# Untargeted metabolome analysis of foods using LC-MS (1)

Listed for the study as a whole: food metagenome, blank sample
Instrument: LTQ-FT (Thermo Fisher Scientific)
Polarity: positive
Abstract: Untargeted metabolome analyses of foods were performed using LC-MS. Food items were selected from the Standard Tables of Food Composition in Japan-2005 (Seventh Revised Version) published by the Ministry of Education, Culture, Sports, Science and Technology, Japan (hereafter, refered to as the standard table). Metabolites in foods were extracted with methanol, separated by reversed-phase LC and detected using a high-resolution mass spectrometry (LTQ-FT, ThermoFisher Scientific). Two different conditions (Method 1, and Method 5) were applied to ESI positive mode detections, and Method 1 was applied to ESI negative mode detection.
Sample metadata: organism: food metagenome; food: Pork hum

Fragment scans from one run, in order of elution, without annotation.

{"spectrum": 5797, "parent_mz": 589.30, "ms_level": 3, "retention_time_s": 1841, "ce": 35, "msms": [[226.10, 24], [227.22, 5], [243.98, 6], [258.22, 21], [295.91, 8], [313.95, 14], [331.06, 30], [332.16, 26], [349.36, 7], [372.85, 18], [406.34, 9], [413.99, 19], [415.21, 7], [442.20, 21], [460.36, 51], [461.16, 17], [478.38, 18], [530.32, 18], [536.13, 5], [553.25, 41], [554.21, 14], [571.36, 100]]}

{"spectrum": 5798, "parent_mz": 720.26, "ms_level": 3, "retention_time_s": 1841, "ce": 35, "msms": [[276.73, 15], [354.12, 5], [394.27, 8], [407.04, 22], [424.27, 7], [436.29, 24], [554.26, 13], [571.27, 100], [573.27, 6], [575.43, 18], [589.21, 32], [591.27, 9], [609.20, 50], [702.04, 99], [703.29, 26]]}

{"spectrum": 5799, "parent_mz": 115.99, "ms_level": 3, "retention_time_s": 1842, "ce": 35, "msms": [[69.93, 100]]}

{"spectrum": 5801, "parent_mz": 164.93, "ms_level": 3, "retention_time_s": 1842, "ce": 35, "msms": [[68.80, 2], [98.73, 8], [128.86, 24], [146.97, 100]]}

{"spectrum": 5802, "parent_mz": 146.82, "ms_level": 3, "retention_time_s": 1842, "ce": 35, "msms": [[60.83, 16], [68.92, 100], [85.13, 46], [100.97, 48], [110.96, 19], [128.86, 91]]}

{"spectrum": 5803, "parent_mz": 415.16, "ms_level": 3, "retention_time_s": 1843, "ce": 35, "msms": [[131.91, 3], [155.88, 5], [236.83, 6], [283.79, 14], [285.68, 3], [369.03, 36], [378.81, 19], [397.21, 100]]}

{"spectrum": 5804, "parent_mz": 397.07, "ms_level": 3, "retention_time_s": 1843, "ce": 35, "msms": [[228.89, 12], [229.55, 6], [351.30, 100], [369.00, 96], [379.19, 29], [390.23, 4]]}

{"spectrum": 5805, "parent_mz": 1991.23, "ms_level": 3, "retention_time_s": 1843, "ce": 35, "msms": [[1866.36, 14], [1885.09, 23], [1886.24, 14], [1908.35, 64], [1912.08, 15], [1928.22, 13], [1929.25, 56], [1931.59, 14], [1941.96, 14], [1956.49, 55], [1959.18, 18], [1961.97, 95], [1966.00, 60], [1970.37, 66], [1971.64, 16], [1976.34, 17], [1978.81, 33], [1980.47, 17], [1981.57, 32], [1983.43, 67], [1985.15, 14], [1991.60, 100]]}

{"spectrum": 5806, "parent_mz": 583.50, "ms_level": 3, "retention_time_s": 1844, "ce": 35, "msms": [[374.34, 13], [401.72, 18], [438.23, 12], [499.25, 21], [502.35, 30], [511.83, 28], [528.92, 67], [530.37, 8], [537.36, 8], [540.37, 100], [541.44, 39], [543.81, 22], [545.83, 13], [551.56, 27], [552.76, 57], [569.02, 27], [572.15, 10]]}

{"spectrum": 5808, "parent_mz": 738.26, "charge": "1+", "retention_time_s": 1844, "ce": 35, "msms": [[331.22, 3], [424.19, 2], [442.19, 7], [460.11, 14], [553.09, 2], [571.21, 13], [572.21, 3], [589.26, 100], [591.41, 2], [609.30, 23], [659.00, 3], [679.03, 3], [692.21, 3], [699.75, 3], [701.23, 3], [702.21, 10], [703.27, 5], [710.87, 5], [720.19, 39], [721.33, 4], [724.24, 3], [727.39, 4]]}

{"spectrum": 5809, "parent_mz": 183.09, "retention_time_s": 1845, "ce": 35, "msms": [[128.98, 9], [141.81, 7], [146.84, 55], [164.99, 100]]}

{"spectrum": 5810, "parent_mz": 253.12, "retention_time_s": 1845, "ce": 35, "msms": [[165.99, 100], [187.08, 2], [207.16, 33], [210.23, 3], [235.13, 75]]}

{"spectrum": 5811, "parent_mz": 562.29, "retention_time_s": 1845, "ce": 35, "msms": [[227.00, 11], [326.12, 31], [344.10, 25], [415.13, 19], [447.55, 58], [448.37, 25], [480.65, 23], [484.41, 21], [486.04, 42], [496.40, 13], [504.05, 12], [514.52, 37], [516.92, 15], [537.52, 16], [538.25, 15], [539.78, 15], [540.77, 22], [544.07, 19], [547.07, 15], [550.09, 100], [550.78, 64], [553.23, 22]]}

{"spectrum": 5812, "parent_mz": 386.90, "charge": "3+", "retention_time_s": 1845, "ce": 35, "msms": [[173.10, 9], [200.98, 11], [222.66, 4], [335.42, 4], [344.39, 6], [349.44, 4], [358.29, 10], [377.43, 3], [444.36, 16], [445.33, 4], [471.04, 2], [479.98, 100], [515.45, 4], [715.49, 4]]}

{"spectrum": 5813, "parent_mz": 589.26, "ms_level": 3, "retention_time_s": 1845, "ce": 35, "msms": [[240.19, 5], [258.25, 11], [296.04, 9], [313.08, 9], [331.21, 12], [331.96, 8], [356.45, 5], [369.95, 5], [373.29, 5], [424.29, 7], [425.03, 4], [432.22, 5], [442.21, 26], [443.28, 4], [460.24, 26], [478.07, 10], [525.67, 4], [547.38, 4], [553.15, 23], [554.32, 8], [571.25, 100], [572.18, 7]]}

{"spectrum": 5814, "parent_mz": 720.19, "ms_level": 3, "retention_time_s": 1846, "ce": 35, "msms": [[313.19, 7], [389.29, 25], [442.16, 48], [459.49, 20], [501.47, 5], [522.23, 5], [553.23, 24], [571.25, 100], [572.18, 19], [589.41, 8], [590.93, 15], [657.14, 20], [684.18, 24], [702.30, 13]]}

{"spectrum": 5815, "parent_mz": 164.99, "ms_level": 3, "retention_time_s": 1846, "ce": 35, "msms": [[129.05, 41], [136.87, 4], [146.90, 100]]}

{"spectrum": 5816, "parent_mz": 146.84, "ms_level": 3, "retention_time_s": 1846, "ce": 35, "msms": [[68.93, 100], [82.76, 8], [84.93, 6], [104.97, 11], [110.94, 26], [129.20, 18]]}

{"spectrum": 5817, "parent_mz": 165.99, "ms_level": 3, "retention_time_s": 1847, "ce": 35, "msms": [[120.03, 100], [148.82, 15]]}

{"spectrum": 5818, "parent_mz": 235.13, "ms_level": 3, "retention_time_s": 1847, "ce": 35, "msms": [[110.04, 2], [120.24, 4], [190.17, 4], [205.99, 20], [207.05, 100]]}

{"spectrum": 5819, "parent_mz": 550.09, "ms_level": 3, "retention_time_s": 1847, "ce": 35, "msms": [[150.48, 22], [188.57, 5], [190.77, 5], [194.12, 4], [238.05, 13], [239.25, 12], [280.09, 100], [308.28, 72], [399.94, 4], [431.79, 14], [490.32, 5], [505.25, 40], [537.47, 49], [538.63, 63]]}

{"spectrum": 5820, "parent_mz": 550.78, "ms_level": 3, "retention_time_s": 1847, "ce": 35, "msms": [[208.93, 6], [280.10, 57], [307.87, 35], [308.52, 4], [309.14, 15], [310.38, 5], [332.93, 8], [359.22, 13], [404.39, 22], [440.08, 12], [453.93, 100], [496.33, 33], [502.82, 17], [538.42, 56]]}

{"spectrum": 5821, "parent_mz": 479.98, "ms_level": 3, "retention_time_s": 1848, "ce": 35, "msms": [[216.09, 18], [219.10, 3], [226.08, 13], [284.17, 3], [329.26, 34], [372.39, 3], [397.47, 3], [416.30, 2], [436.41, 8], [444.34, 100], [445.42, 8], [465.32, 3], [471.00, 14]]}

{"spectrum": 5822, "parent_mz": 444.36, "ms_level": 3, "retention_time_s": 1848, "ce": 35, "msms": [[129.43, 20], [201.41, 33], [226.21, 100], [294.09, 9], [297.26, 85]]}

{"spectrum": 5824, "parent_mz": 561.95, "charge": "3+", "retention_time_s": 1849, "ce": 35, "msms": [[409.39, 3], [414.97, 7], [447.70, 14], [462.80, 3], [480.65, 6], [485.74, 37], [487.04, 3], [490.06, 4], [510.82, 3], [514.33, 4], [518.58, 4], [549.08, 5], [550.27, 26], [552.52, 5], [553.52, 3], [596.60, 5], [599.00, 3], [662.21, 6], [671.14, 100], [686.66, 5], [707.72, 9], [771.37, 3]]}

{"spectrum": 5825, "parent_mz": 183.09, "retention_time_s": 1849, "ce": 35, "msms": [[129.00, 11], [141.92, 7], [146.96, 64], [164.97, 100]]}

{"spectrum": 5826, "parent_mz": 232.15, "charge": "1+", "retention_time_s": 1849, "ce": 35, "msms": [[84.92, 35], [154.64, 3], [173.03, 100], [208.71, 2]]}

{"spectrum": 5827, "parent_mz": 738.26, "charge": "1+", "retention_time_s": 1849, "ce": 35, "msms": [[349.03, 8], [459.94, 11], [461.13, 17], [503.00, 7], [551.75, 9], [572.31, 24], [589.45, 27], [590.20, 100], [609.17, 9], [610.20, 27], [642.07, 7], [661.34, 9], [665.41, 7], [670.93, 8], [685.17, 7], [688.88, 8], [696.09, 13], [703.23, 15], [712.76, 7], [714.05, 8], [718.74, 7], [721.22, 72]]}

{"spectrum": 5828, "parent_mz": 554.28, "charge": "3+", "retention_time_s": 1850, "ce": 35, "msms": [[468.71, 39], [473.09, 71], [473.95, 73], [513.95, 37], [519.63, 48], [525.43, 56], [526.11, 44], [530.03, 48], [543.71, 77], [597.04, 41], [597.99, 50], [617.89, 37], [619.72, 47], [624.42, 39], [630.16, 51], [662.94, 50], [668.67, 41], [685.86, 42], [697.82, 85], [787.07, 37], [808.49, 100], [809.27, 83]]}

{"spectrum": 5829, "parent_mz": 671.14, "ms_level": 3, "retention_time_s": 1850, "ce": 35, "msms": [[428.30, 12], [518.32, 12], [524.44, 13], [534.14, 9], [551.29, 4], [553.84, 8], [556.65, 14], [564.96, 26], [565.70, 6], [566.40, 11], [571.39, 15], [574.02, 59], [575.66, 6], [585.10, 8], [593.60, 18], [596.38, 9], [622.47, 5], [624.69, 5], [641.17, 7], [652.98, 11], [661.99, 100], [662.96, 10]]}
